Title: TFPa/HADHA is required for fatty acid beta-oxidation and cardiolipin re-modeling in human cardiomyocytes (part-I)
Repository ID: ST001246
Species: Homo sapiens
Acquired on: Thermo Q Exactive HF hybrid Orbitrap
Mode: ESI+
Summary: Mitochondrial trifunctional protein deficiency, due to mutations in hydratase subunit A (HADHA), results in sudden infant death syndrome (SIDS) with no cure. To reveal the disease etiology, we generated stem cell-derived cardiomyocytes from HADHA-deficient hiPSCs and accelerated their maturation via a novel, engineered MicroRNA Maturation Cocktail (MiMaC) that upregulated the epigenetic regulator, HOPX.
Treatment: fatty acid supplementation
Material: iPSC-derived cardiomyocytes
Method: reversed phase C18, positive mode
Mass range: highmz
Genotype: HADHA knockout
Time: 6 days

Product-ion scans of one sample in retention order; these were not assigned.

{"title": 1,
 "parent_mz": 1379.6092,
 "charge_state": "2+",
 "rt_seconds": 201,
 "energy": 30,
 "peaks": [[88.112,100],[91.055,23],[119.086,66],[304.197,14],[377.059,5],[649.202,14],[689.237,7],[690.242,7],[767.286,29],[768.293,6],[807.313,16],[885.368,86],[886.373,64],[887.364,5],[907.351,64],[908.354,42],[909.345,16],[969.319,26]]}

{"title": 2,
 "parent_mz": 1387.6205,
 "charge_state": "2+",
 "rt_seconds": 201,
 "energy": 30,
 "peaks": [[85.101,13],[91.054,12],[102.128,100],[119.086,36],[304.213,11],[503.457,30],[649.211,10],[689.240,17],[767.287,20],[768.289,10],[807.326,15],[808.324,5],[885.368,84],[886.371,61],[887.370,13]]}

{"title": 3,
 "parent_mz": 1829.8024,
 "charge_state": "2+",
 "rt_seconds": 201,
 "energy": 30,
 "peaks": [[85.101,14],[91.054,14],[102.128,81],[119.086,43],[304.194,9],[377.054,6],[649.208,12],[689.241,15],[690.242,5],[767.288,18],[768.285,11],[807.315,11],[885.369,100],[886.370,55],[887.361,10],[907.350,40],[908.356,28],[986.482,13]]}

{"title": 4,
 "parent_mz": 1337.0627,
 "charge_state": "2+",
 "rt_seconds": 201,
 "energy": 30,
 "peaks": [[89.225,9],[91.054,17],[119.085,69],[120.857,10],[304.181,17],[304.225,44],[387.300,8],[649.201,14],[689.240,14],[690.379,9],[713.756,14],[767.283,18],[768.289,14],[807.312,16],[885.367,100],[886.367,95],[1085.764,9],[1930.055,11]]}

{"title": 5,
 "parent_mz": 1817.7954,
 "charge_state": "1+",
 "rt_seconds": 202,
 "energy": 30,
 "peaks": [[74.097,7],[83.049,8],[91.054,51],[119.086,100],[120.089,27],[304.226,13],[571.162,8],[689.242,8],[690.241,15],[691.254,7],[767.294,13],[768.291,9],[885.368,35],[886.373,87],[887.373,71],[888.373,19],[907.351,63],[908.351,14]]}

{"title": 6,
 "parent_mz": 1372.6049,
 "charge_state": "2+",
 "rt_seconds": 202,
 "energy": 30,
 "peaks": [[83.049,7],[91.054,20],[119.086,71],[304.223,23],[571.165,6],[649.205,19],[678.759,6],[689.237,27],[710.650,8],[767.285,12],[768.292,10],[807.320,23],[885.367,100],[886.375,71],[887.360,25],[930.421,7],[931.431,9],[2011.437,7]]}

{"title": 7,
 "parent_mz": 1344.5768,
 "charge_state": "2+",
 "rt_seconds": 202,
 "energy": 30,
 "peaks": [[91.054,10],[119.085,35],[304.195,9],[649.210,9],[689.240,14],[767.289,20],[768.285,7],[807.320,15],[885.368,100],[886.372,43]]}

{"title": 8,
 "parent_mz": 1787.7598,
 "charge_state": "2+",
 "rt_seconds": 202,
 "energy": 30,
 "peaks": [[91.054,8],[119.086,34],[304.229,4],[649.209,12],[689.243,16],[690.238,6],[767.288,20],[768.290,14],[807.321,17],[808.319,10],[885.369,100],[886.373,71]]}

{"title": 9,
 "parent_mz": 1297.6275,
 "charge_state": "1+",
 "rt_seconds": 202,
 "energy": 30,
 "peaks": [[304.211,10],[907.348,100]]}

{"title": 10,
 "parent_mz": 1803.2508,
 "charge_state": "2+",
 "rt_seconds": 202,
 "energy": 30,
 "peaks": [[119.086,8],[304.219,14],[767.278,4],[885.368,35],[886.372,18],[907.349,100],[908.353,60],[909.350,10]]}

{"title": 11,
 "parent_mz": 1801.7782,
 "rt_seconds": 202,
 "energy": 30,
 "peaks": [[78.529,21],[88.436,21],[104.760,20],[185.865,22],[231.660,20],[295.769,19],[304.179,23],[304.218,100],[706.348,20],[907.348,78],[908.352,28]]}

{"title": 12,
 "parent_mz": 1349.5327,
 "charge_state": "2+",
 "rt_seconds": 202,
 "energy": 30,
 "peaks": [[304.199,12],[907.162,4],[907.351,100],[908.350,42],[909.350,5]]}

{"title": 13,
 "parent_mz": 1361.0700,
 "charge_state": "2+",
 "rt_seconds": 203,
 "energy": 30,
 "peaks": [[106.819,17],[107.134,16],[131.682,17],[141.002,19],[218.314,17],[265.323,17],[304.210,96],[319.935,20],[587.653,18],[710.689,29],[851.416,18],[907.341,100],[908.343,39],[914.447,20],[1189.108,21]]}

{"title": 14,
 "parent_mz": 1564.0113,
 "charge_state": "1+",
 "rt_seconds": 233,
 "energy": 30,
 "peaks": [[73.060,4],[120.966,27],[304.200,26],[304.237,5],[331.127,4],[337.274,55],[359.256,5],[457.232,100],[536.712,5],[615.822,5],[706.562,5],[713.051,8],[793.493,42],[1074.829,5]]}

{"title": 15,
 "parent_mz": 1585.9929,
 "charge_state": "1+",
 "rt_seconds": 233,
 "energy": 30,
 "peaks": [[124.938,12],[304.207,7],[461.202,15],[479.213,14],[815.481,100]]}

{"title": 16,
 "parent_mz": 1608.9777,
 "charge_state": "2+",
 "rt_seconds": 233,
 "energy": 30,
 "peaks": [[124.938,7],[228.402,4],[304.202,19],[461.202,31],[462.208,5],[479.218,28],[480.222,9],[710.889,6],[815.479,99],[816.482,100],[1565.322,4],[1608.967,54],[1691.551,5]]}

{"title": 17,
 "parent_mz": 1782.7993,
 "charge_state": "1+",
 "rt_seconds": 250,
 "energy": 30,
 "peaks": [[91.054,32],[119.086,99],[120.089,9],[223.052,7],[226.987,12],[263.083,11],[277.158,4],[341.129,10],[395.235,8],[539.175,8],[555.168,4],[633.213,8],[673.249,9],[751.294,8],[752.297,6],[791.323,4],[869.372,98],[870.376,100]]}

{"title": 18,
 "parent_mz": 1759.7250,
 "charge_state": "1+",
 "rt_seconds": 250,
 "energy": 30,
 "peaks": [[415.142,5],[891.355,100],[892.358,99]]}

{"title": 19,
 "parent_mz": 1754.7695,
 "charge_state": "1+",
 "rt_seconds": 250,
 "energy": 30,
 "peaks": [[91.054,34],[119.086,100],[120.089,9],[223.052,7],[226.986,6],[263.083,12],[341.130,14],[381.162,5],[395.236,11],[539.171,6],[633.217,12],[673.248,10],[751.294,14],[752.298,8],[791.328,5],[792.330,5],[869.373,89],[870.376,93]]}

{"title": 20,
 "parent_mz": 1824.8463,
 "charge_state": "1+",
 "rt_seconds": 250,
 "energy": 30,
 "peaks": [[88.112,100],[89.115,4],[119.086,5],[869.379,5],[870.377,4]]}

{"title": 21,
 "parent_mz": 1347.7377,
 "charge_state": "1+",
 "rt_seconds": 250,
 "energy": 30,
 "peaks": [[891.355,100]]}

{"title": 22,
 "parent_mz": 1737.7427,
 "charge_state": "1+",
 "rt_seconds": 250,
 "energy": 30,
 "peaks": [[83.049,5],[91.054,43],[119.086,100],[120.089,9],[223.052,6],[226.987,16],[263.083,10],[341.130,8],[395.237,7],[539.175,6],[633.217,5],[673.250,4],[751.294,7],[752.299,5],[869.372,59],[870.376,57]]}

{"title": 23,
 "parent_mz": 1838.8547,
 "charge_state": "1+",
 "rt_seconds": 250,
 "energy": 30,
 "peaks": [[102.128,100],[103.131,6],[119.086,7],[869.374,9],[870.376,9]]}

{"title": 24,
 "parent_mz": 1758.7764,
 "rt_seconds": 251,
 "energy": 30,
 "peaks": [[91.054,32],[92.057,9],[119.086,100],[120.089,28],[223.052,6],[263.083,10],[341.130,8],[395.238,5],[396.241,7],[634.221,7],[635.223,6],[752.301,7],[753.295,7],[869.372,12],[870.376,42],[871.380,56],[872.383,42],[873.387,9]]}

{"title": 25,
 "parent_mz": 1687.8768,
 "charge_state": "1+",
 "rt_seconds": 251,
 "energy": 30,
 "peaks": [[80.401,7],[106.396,9],[120.966,46],[244.704,8],[304.216,39],[311.595,8],[327.802,8],[339.289,39],[361.272,11],[370.973,9],[380.354,8],[383.255,14],[459.247,60],[481.232,100],[482.233,16],[630.613,10],[819.503,49],[820.511,44]]}

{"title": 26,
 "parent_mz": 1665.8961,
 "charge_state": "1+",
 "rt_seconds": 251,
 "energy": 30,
 "peaks": [[76.309,6],[81.070,8],[91.054,38],[97.451,7],[116.377,7],[119.086,70],[226.987,9],[237.343,8],[304.225,39],[337.278,7],[339.290,100],[361.275,48],[713.891,9],[714.009,9],[869.373,90],[944.507,8],[1244.206,8],[1280.104,7]]}

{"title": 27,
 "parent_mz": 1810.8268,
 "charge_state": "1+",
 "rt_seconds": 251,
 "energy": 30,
 "peaks": [[74.096,100],[85.011,5],[91.054,9],[119.086,40],[203.736,5],[304.209,25],[330.830,5],[509.630,5],[633.215,6],[869.371,49],[870.375,47],[1139.071,6]]}

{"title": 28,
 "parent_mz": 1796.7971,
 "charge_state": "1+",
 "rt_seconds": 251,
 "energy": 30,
 "peaks": [[98.662,7],[119.085,44],[276.328,7],[304.202,36],[393.611,7],[869.371,100],[1090.942,8]]}

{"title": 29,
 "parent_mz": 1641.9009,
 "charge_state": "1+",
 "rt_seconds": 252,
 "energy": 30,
 "peaks": [[81.070,13],[91.054,22],[119.085,89],[123.367,10],[125.470,10],[176.228,12],[226.986,13],[304.218,56],[325.007,12],[337.275,75],[339.290,100],[340.293,24],[710.773,17],[869.369,22],[870.376,60],[916.180,13],[1565.293,15]]}

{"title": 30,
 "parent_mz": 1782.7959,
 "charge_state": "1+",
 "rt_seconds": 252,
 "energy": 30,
 "peaks": [[83.049,4],[91.054,34],[119.086,100],[120.089,8],[223.051,6],[226.987,14],[263.083,11],[341.131,9],[395.237,8],[539.175,7],[633.217,8],[634.221,4],[673.248,7],[751.296,7],[752.298,5],[869.373,98],[870.376,89]]}

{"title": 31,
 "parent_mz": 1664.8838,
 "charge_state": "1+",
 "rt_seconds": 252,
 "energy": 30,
 "peaks": [[81.070,10],[120.966,64],[195.003,20],[304.213,25],[337.274,59],[338.278,12],[339.289,61],[340.294,19],[359.255,22],[361.272,8],[457.233,100],[458.236,28],[459.248,100],[460.253,20],[710.773,7],[795.516,70],[796.523,57],[891.347,7]]}

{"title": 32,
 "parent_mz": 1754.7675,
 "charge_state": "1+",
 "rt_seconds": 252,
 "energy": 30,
 "peaks": [[91.054,35],[119.086,100],[120.089,9],[223.052,8],[226.987,6],[263.083,12],[277.159,5],[341.130,12],[395.237,10],[555.168,5],[633.216,10],[634.218,5],[673.247,9],[751.294,10],[752.298,7],[791.325,5],[869.372,77],[870.376,75]]}

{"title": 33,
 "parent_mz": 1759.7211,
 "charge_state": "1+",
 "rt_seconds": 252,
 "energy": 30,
 "peaks": [[415.143,5],[891.354,100],[892.357,98]]}

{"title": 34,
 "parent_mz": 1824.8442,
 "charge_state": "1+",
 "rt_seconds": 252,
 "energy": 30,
 "peaks": [[88.112,100],[89.115,5]]}

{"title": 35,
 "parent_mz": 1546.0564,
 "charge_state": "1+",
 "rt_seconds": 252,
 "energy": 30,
 "peaks": [[81.070,15],[83.085,9],[95.086,13],[97.101,7],[109.101,8],[304.222,6],[337.274,87],[339.289,100]]}

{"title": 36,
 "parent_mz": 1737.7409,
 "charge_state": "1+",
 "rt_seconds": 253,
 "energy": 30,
 "peaks": [[83.049,5],[91.054,40],[119.086,100],[120.089,9],[223.052,5],[226.987,15],[263.083,10],[341.130,9],[395.236,8],[539.175,8],[633.217,6],[673.249,5],[751.296,8],[752.297,7],[791.327,4],[869.373,80],[870.376,74]]}

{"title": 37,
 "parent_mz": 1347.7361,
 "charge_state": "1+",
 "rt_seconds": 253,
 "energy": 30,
 "peaks": [[891.354,100]]}

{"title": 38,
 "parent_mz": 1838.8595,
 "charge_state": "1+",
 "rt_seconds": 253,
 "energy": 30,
 "peaks": [[102.128,100],[103.131,5],[119.086,5],[304.213,6],[869.373,9],[870.374,5]]}

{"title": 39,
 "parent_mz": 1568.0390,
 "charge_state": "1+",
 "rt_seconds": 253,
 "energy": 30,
 "peaks": [[95.086,9],[97.101,4],[120.966,53],[195.002,9],[304.198,13],[337.273,52],[339.289,62],[359.256,17],[361.270,4],[457.232,100],[459.249,88],[795.515,100]]}

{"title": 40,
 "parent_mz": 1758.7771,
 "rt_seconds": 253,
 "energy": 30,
 "peaks": [[91.054,47],[92.057,8],[119.085,100],[120.089,35],[124.953,7],[262.821,7],[304.226,22],[511.440,6],[713.041,11],[869.363,7],[870.373,38],[871.380,58],[872.377,25]]}

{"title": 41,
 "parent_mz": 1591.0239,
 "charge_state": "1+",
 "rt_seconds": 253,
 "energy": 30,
 "peaks": [[124.937,19],[142.948,10],[198.974,6],[461.204,13],[463.219,11],[479.212,14],[481.231,10],[817.496,100],[818.499,89]]}

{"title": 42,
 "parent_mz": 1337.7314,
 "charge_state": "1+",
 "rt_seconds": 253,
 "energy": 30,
 "peaks": [[304.188,5],[304.228,8],[891.354,100]]}

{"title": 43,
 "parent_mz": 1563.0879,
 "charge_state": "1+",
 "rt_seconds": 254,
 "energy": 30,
 "peaks": [[78.132,21],[79.872,20],[98.320,22],[134.362,23],[304.224,100],[337.273,41],[339.287,31],[748.565,23],[791.468,27],[817.490,41],[893.347,24]]}

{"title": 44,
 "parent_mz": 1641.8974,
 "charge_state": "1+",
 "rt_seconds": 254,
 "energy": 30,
 "peaks": [[78.887,15],[82.458,13],[91.055,18],[119.086,38],[274.821,19],[304.204,100],[337.272,27],[339.290,62],[339.490,18],[403.644,16],[409.827,21],[713.333,19],[817.494,38],[869.359,21]]}

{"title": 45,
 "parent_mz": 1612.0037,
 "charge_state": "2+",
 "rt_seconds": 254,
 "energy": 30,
 "peaks": [[461.201,12],[463.219,10],[479.213,9],[481.233,13],[817.496,100],[1612.005,25]]}

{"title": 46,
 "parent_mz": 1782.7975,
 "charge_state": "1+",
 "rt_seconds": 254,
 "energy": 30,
 "peaks": [[85.212,7],[91.054,32],[116.321,5],[119.085,89],[173.227,6],[226.984,10],[235.983,5],[304.200,28],[304.239,5],[341.131,9],[359.947,6],[403.303,5],[539.171,7],[633.216,6],[869.372,100],[870.374,85]]}

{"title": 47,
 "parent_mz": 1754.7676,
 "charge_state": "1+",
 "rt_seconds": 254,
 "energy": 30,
 "peaks": [[74.578,8],[91.054,41],[106.891,9],[111.908,10],[119.086,100],[129.537,8],[245.470,8],[268.895,7],[304.218,55],[713.722,14],[751.294,12],[869.372,63],[870.372,55]]}

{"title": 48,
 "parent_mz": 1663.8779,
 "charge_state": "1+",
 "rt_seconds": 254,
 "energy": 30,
 "peaks": [[98.640,21],[105.521,21],[120.966,79],[163.562,20],[181.391,23],[304.195,46],[304.231,40],[337.273,39],[339.290,41],[457.235,100],[459.248,39],[644.961,21],[710.720,23],[795.511,42],[796.522,28],[1217.070,22],[1218.622,22],[1618.460,24]]}

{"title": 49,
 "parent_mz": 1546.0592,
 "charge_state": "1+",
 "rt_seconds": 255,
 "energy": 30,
 "peaks": [[72.206,5],[80.847,4],[81.070,7],[95.085,5],[106.743,4],[228.248,6],[304.228,13],[337.275,70],[339.289,100],[537.245,6],[712.582,8],[1086.414,6],[1189.266,6]]}

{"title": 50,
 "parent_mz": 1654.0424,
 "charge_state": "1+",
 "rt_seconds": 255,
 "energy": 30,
 "peaks": [[85.364,8],[96.104,8],[120.966,17],[239.043,8],[245.693,8],[251.743,8],[283.020,100],[304.218,37],[337.273,18],[339.288,30],[381.463,10],[457.231,49],[459.249,48],[621.484,16],[795.509,51],[881.511,78],[1122.629,9],[1565.991,10]]}

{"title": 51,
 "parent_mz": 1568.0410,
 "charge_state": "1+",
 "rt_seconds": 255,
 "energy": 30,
 "peaks": [[120.966,43],[122.692,10],[132.544,12],[153.494,10],[195.003,11],[278.396,11],[304.216,63],[337.272,43],[339.289,27],[349.444,12],[457.233,100],[459.248,81],[485.755,11],[795.511,98],[1393.904,12]]}

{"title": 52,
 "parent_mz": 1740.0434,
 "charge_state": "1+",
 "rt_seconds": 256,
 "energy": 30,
 "peaks": [[283.019,100],[304.211,11],[313.273,6],[599.500,8],[621.486,27],[881.513,77]]}

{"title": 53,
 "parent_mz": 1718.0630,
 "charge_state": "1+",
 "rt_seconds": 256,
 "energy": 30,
 "peaks": [[71.086,12],[81.070,22],[91.054,28],[95.085,40],[105.070,6],[109.101,11],[119.086,11],[203.180,8],[286.989,11],[304.199,24],[313.273,66],[314.279,9],[599.504,100],[600.505,83],[773.422,6],[988.020,7],[1052.893,6],[1607.596,6]]}

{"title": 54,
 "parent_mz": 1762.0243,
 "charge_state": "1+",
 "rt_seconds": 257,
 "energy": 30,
 "peaks": [[283.019,11],[286.990,100],[287.993,7],[304.198,10],[305.002,7],[903.500,60],[904.500,51]]}

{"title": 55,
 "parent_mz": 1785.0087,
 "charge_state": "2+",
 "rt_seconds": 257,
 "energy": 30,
 "peaks": [[286.990,100],[287.995,9],[304.204,15],[903.495,24],[904.503,23],[1785.034,26]]}

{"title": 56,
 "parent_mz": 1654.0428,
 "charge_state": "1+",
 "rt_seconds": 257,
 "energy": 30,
 "peaks": [[94.109,15],[108.903,14],[139.280,14],[283.019,100],[283.279,16],[291.282,16],[304.213,87],[339.287,21],[457.234,35],[459.250,59],[795.508,23],[796.516,27],[881.507,22],[882.514,71]]}

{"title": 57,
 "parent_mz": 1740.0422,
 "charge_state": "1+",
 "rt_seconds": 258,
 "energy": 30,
 "peaks": [[283.019,100],[286.991,5],[304.208,13],[599.506,4],[621.485,31],[881.515,95]]}

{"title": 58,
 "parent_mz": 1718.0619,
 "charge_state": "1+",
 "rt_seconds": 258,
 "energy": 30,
 "peaks": [[81.891,5],[85.101,5],[95.085,10],[109.101,5],[109.949,5],[283.018,10],[286.990,6],[304.214,32],[313.274,39],[419.600,5],[539.924,5],[599.504,100],[713.702,7]]}

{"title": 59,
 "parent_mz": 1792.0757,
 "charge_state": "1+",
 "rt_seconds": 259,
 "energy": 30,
 "peaks": [[283.019,100],[284.023,9],[304.190,5],[304.233,5],[339.289,6],[647.501,15],[648.499,11],[907.530,42],[908.536,36]]}

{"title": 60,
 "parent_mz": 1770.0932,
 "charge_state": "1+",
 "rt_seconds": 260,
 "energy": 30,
 "peaks": [[79.054,7],[81.070,14],[83.086,4],[91.054,10],[93.070,8],[95.086,17],[97.101,8],[105.070,10],[109.101,9],[119.086,7],[121.101,12],[135.117,10],[203.179,7],[304.207,10],[339.290,36],[625.518,100]]}
